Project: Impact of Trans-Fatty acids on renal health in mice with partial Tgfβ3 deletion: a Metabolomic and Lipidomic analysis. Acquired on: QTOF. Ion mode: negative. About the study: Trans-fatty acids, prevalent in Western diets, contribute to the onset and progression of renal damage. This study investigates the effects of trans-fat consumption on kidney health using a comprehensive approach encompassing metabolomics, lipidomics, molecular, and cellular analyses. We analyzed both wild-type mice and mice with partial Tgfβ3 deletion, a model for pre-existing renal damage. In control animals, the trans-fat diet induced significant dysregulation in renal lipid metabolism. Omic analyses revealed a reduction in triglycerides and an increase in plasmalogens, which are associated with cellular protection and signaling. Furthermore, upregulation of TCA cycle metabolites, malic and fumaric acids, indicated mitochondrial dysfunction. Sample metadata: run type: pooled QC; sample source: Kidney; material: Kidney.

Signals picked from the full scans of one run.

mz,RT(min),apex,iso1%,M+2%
1163.714,32.62,9.0e2,-,-
560.978,32.64,2.1e3,-,-
304.983,32.64,1.7e3,-,-
257.919,32.64,1.5e3,-,-
324.990,32.64,1.4e3,-,-
393.894,32.64,1.0e3,-,-
262.074,32.64,1.0e3,-,-
446.905,32.66,2.8e3,-,-
610.975,32.66,2.1e3,-,-
100.953,32.66,1.5e3,-,-
424.984,32.66,1.5e3,-,-
188.944,32.66,1.2e3,-,-
538.978,32.66,9.8e2,-,-
108.022,32.66,9.5e2,-,-
333.077,32.67,3.6e3,27,-
510.981,32.67,2.0e3,-,-
198.941,32.67,2.0e3,-,-
137.025,32.67,1.8e3,-,-
254.986,32.67,1.7e3,-,-
225.056,32.67,1.5e3,-,-
576.973,32.67,1.4e3,-,-
404.977,32.67,1.4e3,-,-
410.988,32.67,1.3e3,-,-
163.040,32.67,1.0e3,-,-
144.959,32.67,1.0e3,-,-
274.992,32.67,9.9e2,-,-
135.045,32.69,2.7e3,-,-
201.941,32.69,2.2e3,-,-
255.066,32.69,1.9e3,-,-
423.125,32.69,1.8e3,-,-
1194.921,32.69,1.6e3,-,-
147.045,32.69,1.5e3,-,-
177.055,32.69,1.4e3,-,-
211.040,32.69,1.4e3,-,-
271.061,32.69,1.3e3,-,-
132.978,32.69,1.3e3,-,-
325.054,32.69,1.2e3,-,-
361.108,32.69,1.2e3,-,-
161.060,32.69,1.2e3,-,-
374.987,32.69,1.1e3,-,-
173.909,32.69,1.1e3,-,-
104.996,32.69,1.1e3,-,-
526.976,32.69,1.0e3,-,-
269.082,32.69,1.0e3,-,-
271.097,32.69,9.3e2,-,-
241.087,32.69,9.3e2,-,-
57.962,32.69,9.1e2,-,-
243.065,32.69,9.0e2,-,-
158.893,32.71,2.2e3,-,-
272.959,32.71,2.1e3,-,-
212.048,32.71,2.0e3,-,-
241.051,32.71,1.9e3,-,-
354.980,32.71,1.6e3,-,-
388.872,32.71,1.6e3,-,-
375.125,32.71,1.5e3,-,-
211.077,32.71,1.5e3,-,-
524.848,32.71,1.4e3,-,-
456.861,32.71,1.4e3,-,-
592.836,32.71,1.3e3,-,-
324.883,32.71,1.3e3,-,-
109.029,32.71,1.2e3,-,-
320.983,32.71,1.0e3,-,-
942.941,32.71,9.9e2,-,-
728.810,32.71,9.7e2,-,-
349.104,32.71,9.6e2,-,-
207.066,32.71,9.3e2,-,-
343.983,32.71,9.3e2,-,-
132.868,32.72,3.9e3,-,-
440.888,32.72,3.6e3,-,-
372.901,32.72,3.6e3,-,-
164.928,32.72,3.4e3,-,-
160.978,32.72,3.4e3,-,-
508.875,32.72,2.9e3,-,-
146.960,32.72,2.5e3,-,-
120.938,32.72,2.4e3,-,-
576.862,32.72,2.4e3,-,-
319.890,32.72,2.1e3,-,-
126.881,32.72,2.1e3,-,-
148.955,32.72,2.0e3,-,-
86.977,32.72,2.0e3,-,-
278.914,32.72,1.9e3,-,-
644.850,32.72,1.9e3,-,-
390.005,32.72,1.9e3,-,-
162.983,32.72,1.8e3,-,-
424.911,32.72,1.7e3,-,-
356.924,32.72,1.6e3,-,-
134.960,32.72,1.4e3,-,-
780.822,32.72,1.4e3,-,-
308.907,32.72,1.3e3,-,-
712.837,32.72,1.2e3,-,-
492.899,32.72,1.2e3,-,-
94.995,32.72,1.2e3,-,-
228.964,32.72,1.2e3,-,-
294.981,32.72,1.1e3,-,-
393.980,32.72,9.1e2,-,-
125.873,32.74,3.7e3,-,-
938.934,32.74,3.5e3,-,-
838.941,32.74,3.1e3,-,-
191.947,32.74,3.0e3,-,-
888.939,32.74,3.0e3,-,-
988.931,32.74,2.6e3,-,-
136.984,32.74,2.6e3,-,-
1038.927,32.74,2.5e3,-,-
127.870,32.74,2.4e3,-,-
605.160,32.74,1.7e3,52,-
688.958,32.74,1.7e3,-,-
1088.924,32.74,1.7e3,-,-
178.953,32.74,1.6e3,-,-
513.135,32.74,1.4e3,-,-
128.878,32.74,1.2e3,-,-
588.963,32.74,1.2e3,-,-
57.951,32.74,1.0e3,-,-
376.926,32.74,9.2e2,-,-
256.894,32.74,9.1e2,-,-
348.096,32.76,3.7e3,-,-
393.114,32.76,2.7e3,-,-
738.951,32.76,2.2e3,-,-
543.146,32.76,1.9e3,-,-
165.979,32.76,1.7e3,-,-
220.984,32.76,1.6e3,-,-
154.991,32.76,1.5e3,-,-
638.962,32.76,1.4e3,-,-
940.948,32.76,1.4e3,-,-
646.972,32.76,1.1e3,-,-
352.854,32.76,1.0e3,-,-
94.922,32.76,1.0e3,-,-
178.993,32.76,9.2e2,-,-
456.006,32.77,1.6e3,-,-
231.932,32.77,1.4e3,-,-
462.976,32.77,1.3e3,-,-
1040.941,32.77,1.2e3,-,-
98.939,32.77,1.2e3,-,-
297.152,32.77,9.6e2,-,-
596.977,32.77,9.0e2,-,-
788.948,32.79,2.3e3,-,-
206.973,32.79,1.9e3,-,-
166.924,32.79,1.6e3,-,-
383.982,32.79,1.5e3,-,-
990.942,32.79,1.2e3,-,-
393.172,32.79,1.1e3,-,-
307.856,32.79,1.1e3,-,-
181.992,32.79,1.1e3,-,-
588.971,32.79,1.0e3,-,-
1090.937,32.79,1.0e3,-,-
129.976,32.81,2.2e3,-,-
128.933,32.81,1.5e3,-,-
344.979,32.81,1.3e3,-,-
99.945,32.81,1.1e3,-,-
122.933,32.81,1.1e3,-,-
790.959,32.81,1.0e3,-,-
239.066,32.82,2.3e3,-,-
974.936,32.82,1.5e3,-,-
254.925,32.82,1.3e3,-,-
338.874,32.82,9.8e2,-,-
711.837,32.82,9.2e2,-,-
89.025,32.82,9.2e2,-,-
710.969,32.84,1.5e3,-,-
574.971,32.84,1.4e3,-,-
1074.929,32.84,9.0e2,-,-
660.972,32.86,1.8e3,-,-
760.966,32.86,1.6e3,-,-
170.988,32.86,1.5e3,-,-
690.964,32.86,9.9e2,-,-
233.027,32.86,9.2e2,-,-
270.980,32.87,1.2e3,-,-
149.008,32.87,1.2e3,-,-
104.955,32.87,1.1e3,-,-
374.986,32.87,1.1e3,-,-
510.883,32.87,1.0e3,-,-
910.958,32.87,1.0e3,-,-
250.145,32.89,1.2e3,-,-
854.827,32.89,1.1e3,-,-
157.010,32.89,1.1e3,-,-
238.933,32.89,9.8e2,-,-
1024.949,32.91,1.1e3,-,-
412.980,32.91,1.1e3,-,-
164.895,32.92,2.4e3,-,-
842.948,32.92,1.6e3,-,-
860.961,32.92,1.2e3,-,-
439.888,32.92,1.1e3,-,-
534.862,32.92,1.1e3,-,-
1050.938,32.92,1.0e3,-,-
960.955,32.92,9.3e2,-,-
810.962,32.94,1.3e3,-,-
118.980,32.94,1.1e3,-,-
371.900,32.94,9.3e2,-,-
860.845,32.96,1.6e3,-,-
1006.943,32.96,9.8e2,-,-
714.841,32.96,9.5e2,-,-
724.871,32.97,3.1e3,20,-
330.898,32.97,1.8e3,-,-
802.814,32.97,1.3e3,-,-
217.952,32.97,1.1e3,-,-
113.989,32.97,1.1e3,-,-
422.971,32.97,1.1e3,-,-
792.858,32.99,2.5e3,-,-
604.976,32.99,8.9e2,-,-
188.934,33.01,1.1e3,-,-
532.866,33.01,9.9e2,-,-
521.914,33.01,9.2e2,-,-
